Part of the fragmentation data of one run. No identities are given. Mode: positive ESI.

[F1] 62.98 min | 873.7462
184.103|688;
185.096|292;
185.962|157;
224.119|81;
239.216|189;
296.301|77;
375.258|73;
407.399|115;
429.282|289;
430.491|154;
466.397|851;
467.390|733;
504.448|93;
506.336|807;
507.307|1000;
515.453|68;
534.446|152;
617.475|184;
631.748|129;
635.702|166;
649.374|111;
661.936|195;
690.593|395;
732.692|70;
749.631|155;
753.882|133;
771.479|158;
801.788|94;
806.738|258;
813.739|664;
817.783|184;
825.659|188;
838.253|203;
843.569|275;
855.325|74;
856.693|120

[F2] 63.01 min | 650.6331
265.306|58;
620.750|214;
632.802|1000

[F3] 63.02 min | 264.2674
81.103|74;
85.055|358;
110.066|107;
120.982|112;
189.205|164;
204.167|93;
228.949|146;
246.248|1000;
247.052|275;
248.135|103

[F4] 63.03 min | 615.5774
614.678|205;
615.654|1000

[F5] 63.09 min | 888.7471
207.964|13;
287.258|12;
306.330|14;
338.077|8;
372.150|6;
465.449|13;
479.552|15;
480.524|22;
481.256|16;
522.279|17;
531.219|56;
552.479|15;
564.445|22;
578.317|16;
612.013|39;
629.567|9;
632.030|47;
681.611|10;
705.607|29;
708.665|22;
727.168|22;
734.278|11;
760.616|20;
800.157|45;
810.764|10;
812.443|32;
815.801|22;
826.961|16;
848.066|32;
850.801|38;
851.749|100;
852.690|82;
853.877|10;
870.691|72;
888.748|1000

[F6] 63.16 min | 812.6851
620.673|45;
630.763|138;
631.704|271;
632.683|1000;
633.703|41;
634.671|112;
648.698|44;
649.666|138;
650.669|449

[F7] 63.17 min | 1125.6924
377.458|83;
395.441|163;
408.461|49;
410.386|108;
438.227|48;
471.215|170;
474.327|68;
475.451|1000;
498.210|68;
499.380|63;
519.225|45;
560.033|64;
605.455|76;
651.522|84;
661.599|63;
673.585|66;
771.746|81;
772.539|186;
852.902|95;
963.607|41;
985.029|132;
1037.646|50;
1046.054|65;
1061.034|51;
1067.755|168;
1075.128|81;
1078.272|66;
1082.642|98;
1085.472|94;
1107.984|475

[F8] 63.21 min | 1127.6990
428.339|201;
429.291|231;
453.460|120;
454.262|171;
457.403|165;
472.299|159;
475.255|537;
476.272|1000;
477.259|333;
480.699|120;
488.484|174;
499.389|224;
501.368|618;
504.421|145;
579.371|179;
689.546|248;
773.582|118;
799.938|165;
820.678|270;
828.520|172;
846.566|137;
865.699|268;
892.909|369;
939.961|169;
954.020|367;
972.057|317;
999.053|252;
1042.502|543;
1053.789|365;
1055.963|196;
1068.445|710;
1069.888|375;
1096.145|368;
1108.998|281;
1110.070|510;
1119.496|731

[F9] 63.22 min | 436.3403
197.158|82;
206.181|48;
208.264|191;
268.181|43;
295.213|66;
318.166|139;
324.216|140;
325.773|90;
338.307|43;
344.236|72;
348.299|84;
376.227|160;
391.249|1000;
407.194|69;
418.396|511;
419.343|244

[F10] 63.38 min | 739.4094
163.199|90;
344.261|127;
350.408|70;
418.349|161;
421.892|80;
434.421|60;
437.397|63;
444.046|173;
451.710|228;
460.524|95;
483.306|109;
502.399|86;
526.456|197;
558.690|122;
559.742|96;
592.612|71;
593.837|71;
616.837|48;
619.688|97;
640.646|73;
641.724|133;
651.786|86;
656.048|82;
658.033|56;
663.766|134;
667.861|83;
679.865|146;
681.571|198;
696.732|196;
697.592|392;
704.740|172;
706.558|44;
712.080|94;
721.446|1000;
722.462|610;
729.364|77

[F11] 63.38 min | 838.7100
146.981|231;
184.073|617;
207.997|115;
263.252|43;
278.284|44;
290.284|240;
291.287|307;
292.289|56;
631.557|46;
653.552|95;
654.615|94;
655.618|1000;
658.637|49;
773.541|49;
779.609|333

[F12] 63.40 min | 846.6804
184.080|1000;
184.993|284;
186.055|81;
661.584|48

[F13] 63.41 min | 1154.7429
313.208|120;
399.446|115;
406.306|169;
427.289|114;
436.445|111;
474.554|111;
485.523|122;
488.428|208;
499.470|211;
510.377|247;
516.434|849;
519.268|159;
520.399|269;
529.471|119;
530.279|122;
532.556|135;
543.404|340;
544.591|224;
578.259|128;
595.460|121;
921.563|126;
1026.721|130;
1060.362|206;
1065.996|422;
1067.688|339;
1072.771|194;
1092.040|118;
1094.050|140;
1094.972|395;
1111.918|205;
1118.372|171;
1119.071|360;
1122.906|167;
1136.098|253;
1137.072|1000;
1138.021|248

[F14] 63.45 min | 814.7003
120.966|116;
164.009|115;
184.073|1000;
207.998|124;
651.541|59;
673.515|216;
814.696|73

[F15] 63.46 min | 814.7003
184.071|45;
629.625|167;
634.737|66;
673.685|198;
716.618|54;
771.565|180;
796.732|1000

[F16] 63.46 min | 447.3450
85.095|118;
99.081|94;
141.055|731;
148.946|80;
289.106|1000;
307.187|234;
431.085|82

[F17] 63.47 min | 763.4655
95.085|52;
184.073|1000;
185.077|126;
322.014|65

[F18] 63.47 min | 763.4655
184.054|1000;
185.072|95;
322.054|145;
389.481|200;
407.490|522;
717.878|63;
745.923|95;
746.583|231

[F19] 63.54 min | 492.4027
152.110|260;
152.998|921;
176.067|983;
207.911|515;
382.256|991;
423.177|1000;
438.357|890;
475.510|553

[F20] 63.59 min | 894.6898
183.956|1000;
711.770|63;
834.777|102;
835.746|118;
876.717|62

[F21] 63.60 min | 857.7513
104.992|167;
108.867|43;
116.991|58;
135.003|96;
146.982|74;
165.013|60;
179.798|45;
184.073|1000;
185.078|77;
189.967|43;
207.808|47;
207.997|170;
236.070|46;
339.166|46;
369.986|45;
386.885|48;
404.119|53;
463.315|43;
600.096|52;
651.535|58;
673.513|83;
743.142|43;
772.104|51;
851.543|45

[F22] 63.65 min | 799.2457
264.240|295;
265.268|519;
266.298|344;
267.305|113;
604.650|42;
614.709|65;
615.699|199;
616.686|764;
617.705|611;
618.677|1000;
619.691|141;
620.756|114;
633.830|60;
634.677|243;
635.687|259;
636.789|441

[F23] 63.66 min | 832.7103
340.276|200;
393.686|155;
442.240|52;
475.523|250;
492.378|326;
494.365|295;
521.453|172;
539.510|51;
620.327|256;
633.556|263;
652.868|89;
744.843|171;
745.542|69;
751.754|148;
774.127|332;
789.728|618;
796.662|63;
813.984|245;
814.821|340;
815.779|222;
818.776|1000;
819.587|87

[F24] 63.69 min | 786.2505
184.019|353;
258.194|65;
301.137|50;
307.272|207;
447.412|261;
493.211|261;
605.417|165;
622.892|64;
640.462|177;
681.623|434;
698.686|86;
721.905|42;
726.798|260;
727.508|231;
743.637|1000;
768.868|216

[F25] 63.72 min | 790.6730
184.071|168;
264.265|147;
507.223|504;
614.785|1000;
659.190|471;
744.622|517

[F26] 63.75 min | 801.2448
267.269|308;
412.393|191;
549.406|517;
563.430|161;
566.472|286;
618.124|112;
618.912|423;
620.935|329;
662.803|681;
668.723|201;
728.616|791;
758.967|109;
765.042|473;
771.633|229;
781.572|125;
782.920|1000;
783.704|635

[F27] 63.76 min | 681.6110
269.148|51;
279.181|64;
296.244|97;
297.291|49;
341.369|938;
349.257|42;
369.402|51;
383.155|93;
397.337|87;
399.333|94;
408.472|72;
409.135|58;
415.310|162;
427.442|45;
445.289|47;
446.474|48;
475.308|61;
483.523|49;
515.592|48;
535.340|51;
561.593|85;
583.734|70;
591.358|82;
599.062|45;
607.407|48;
619.440|54;
621.277|49;
625.382|142;
626.206|60;
636.388|51;
637.324|46;
651.040|44;
663.784|330;
664.759|84;
673.219|67;
681.615|1000

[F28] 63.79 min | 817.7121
184.034|1000;
523.367|62;
632.801|54;
719.642|75;
799.837|202

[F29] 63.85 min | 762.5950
183.982|1000;
185.027|70;
283.052|51;
505.213|49

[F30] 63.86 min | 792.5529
184.037|64;
262.311|198;
264.297|876;
404.333|42;
534.377|94;
612.700|1000;
614.626|57;
615.227|195;
630.589|686;
651.714|725;
715.619|104;
736.625|70;
748.582|42;
762.724|211;
774.620|49

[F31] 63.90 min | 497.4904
425.409|314;
479.467|1000

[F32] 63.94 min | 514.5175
139.996|133;
169.175|172;
171.170|99;
203.142|351;
246.143|102;
247.104|65;
286.182|234;
289.155|47;
294.180|92;
301.280|60;
324.228|124;
374.322|59;
379.223|216;
383.223|52;
390.257|143;
392.272|51;
396.367|131;
424.352|85;
425.255|113;
427.237|41;
431.356|88;
435.531|129;
444.517|74;
451.393|162;
454.339|547;
465.194|243;
469.168|274;
470.356|294;
497.468|1000

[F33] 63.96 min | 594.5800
310.289|1000;
328.345|354

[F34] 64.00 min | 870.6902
183.970|1000

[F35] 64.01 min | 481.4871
407.418|164;
426.465|389;
427.470|1000

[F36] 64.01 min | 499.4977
233.220|371;
331.196|242;
345.206|117;
350.226|70;
391.271|236;
403.272|533;
415.704|497;
424.445|229;
427.513|511;
429.442|502;
441.269|305;
443.166|281;
459.287|512;
481.538|1000;
497.313|715

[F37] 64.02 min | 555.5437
163.192|125;
285.069|529;
316.282|439;
445.317|77;
475.459|245;
487.314|232;
494.413|499;
499.391|1000;
521.966|405;
525.319|184;
537.807|315

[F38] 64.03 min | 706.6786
184.073|1000;
327.077|62;
453.220|101;
454.223|144;
579.355|67;
580.362|247

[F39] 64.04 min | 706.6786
183.985|219;
407.265|61;
454.345|97;
565.493|121;
579.500|222;
580.395|1000;
581.476|202;
601.659|78;
630.754|62;
648.569|100;
688.759|192;
689.574|140

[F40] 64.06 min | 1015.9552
389.328|336;
390.286|121;
400.303|101;
403.339|176;
428.268|313;
429.333|204;
447.926|145;
628.789|129;
629.651|360;
630.585|1000;
631.566|236;
652.805|116;
701.564|159;
706.615|116;
707.578|277;
708.573|420;
733.527|300;
734.538|178;
740.062|116;
743.777|113;
754.090|118;
823.971|98;
840.601|150;
854.510|105;
860.566|162;
882.050|290;
927.189|128;
927.965|141;
931.717|153;
942.254|133;
955.725|385;
957.039|155;
957.778|165;
997.847|840;
998.853|270;
1006.442|244

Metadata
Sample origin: Mus musculus
Instrument: LTQ Orbitrap Velos
Treatment: mock (PBS)
Material: brain cortex
Time: 4 days
Method: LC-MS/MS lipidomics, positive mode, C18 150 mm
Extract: MPLEx chloroform/methanol, lipid phase
Strain: C57BL/6J
Title: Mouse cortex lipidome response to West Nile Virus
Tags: omics, lipidomics, WNV
